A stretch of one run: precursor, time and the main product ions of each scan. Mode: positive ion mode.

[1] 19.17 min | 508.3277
102.0549 183;
120.0653 184;
336.2464 216;
339.2646 188;
354.2630 999;
355.2567 177;
372.2693 179;
444.3040 755;
445.3042 215;
506.2951 123

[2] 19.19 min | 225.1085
98.9838 92;
100.0203 109;
115.0539 999;
116.0490 92;
121.0654 145;
126.0348 124;
141.0431 92;
142.0597 132;
152.0588 107;
169.0753 166

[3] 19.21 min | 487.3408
102.0510 340;
299.1373 211;
320.2586 243;
337.2504 666;
338.2597 355;
352.2835 237;
355.2621 999;
368.2838 275;
469.3168 557;
472.3484 218

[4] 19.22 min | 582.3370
415.3047 31;
416.3004 54;
472.3053 172;
473.2955 70;
474.3037 23;
510.3563 23;
528.3654 70;
529.3682 27;
546.3783 47;
582.3376 999

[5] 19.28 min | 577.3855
111.0417 180;
414.2990 999;
415.3020 260;
416.2988 33;
432.3089 313;
433.3141 105;
542.3379 37;
557.3398 79;
558.3491 45;
575.3535 85

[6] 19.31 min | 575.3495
111.0440 180;
126.0360 121;
414.2991 999;
415.3015 251;
432.3113 232;
433.3124 84;
539.3278 79;
557.3364 259;
558.3402 89;
575.3500 387

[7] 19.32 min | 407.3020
91.0540 915;
93.0353 504;
258.0552 429;
262.2206 551;
270.2781 682;
271.2816 765;
279.2126 467;
343.2496 485;
355.2665 999;
405.3166 448

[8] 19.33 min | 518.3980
98.0962 58;
288.0902 25;
381.3339 34;
382.3422 512;
383.3488 117;
384.3500 31;
414.2982 59;
516.2192 24;
516.3749 99;
518.3937 999

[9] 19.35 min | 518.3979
98.0919 172;
288.0837 48;
328.2972 29;
380.3293 413;
381.3348 182;
382.3439 580;
383.3497 157;
384.3374 35;
516.3826 999;
518.3954 978

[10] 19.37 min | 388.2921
95.0817 80;
102.0541 445;
120.0615 999;
279.2330 81;
280.2366 72;
324.2924 173;
352.2779 419;
368.2863 93;
370.2931 678;
371.3025 165

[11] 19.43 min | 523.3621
110.0634 103;
337.2527 480;
354.2613 315;
355.2632 501;
356.2760 102;
368.2708 122;
371.2580 122;
469.3296 999;
470.3250 288;
487.3456 675

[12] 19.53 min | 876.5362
314.1294 344;
316.1406 317;
330.2247 420;
360.1258 999;
370.2954 633;
388.2911 431;
410.2853 399;
428.3020 600;
447.2674 317;
614.1879 322

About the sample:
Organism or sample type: Bacteria (unidentified marine isolate)
MS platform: micrOTOF-Q II
Preparation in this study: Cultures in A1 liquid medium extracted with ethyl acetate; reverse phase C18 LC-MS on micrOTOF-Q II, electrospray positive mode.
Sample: material: bacterial culture extract; method: C18 reverse phase, ESI positive, micrOTOF-Q II; medium: A1 liquid medium; insecticidal activity class: C; extract: ethyl acetate
Dataset: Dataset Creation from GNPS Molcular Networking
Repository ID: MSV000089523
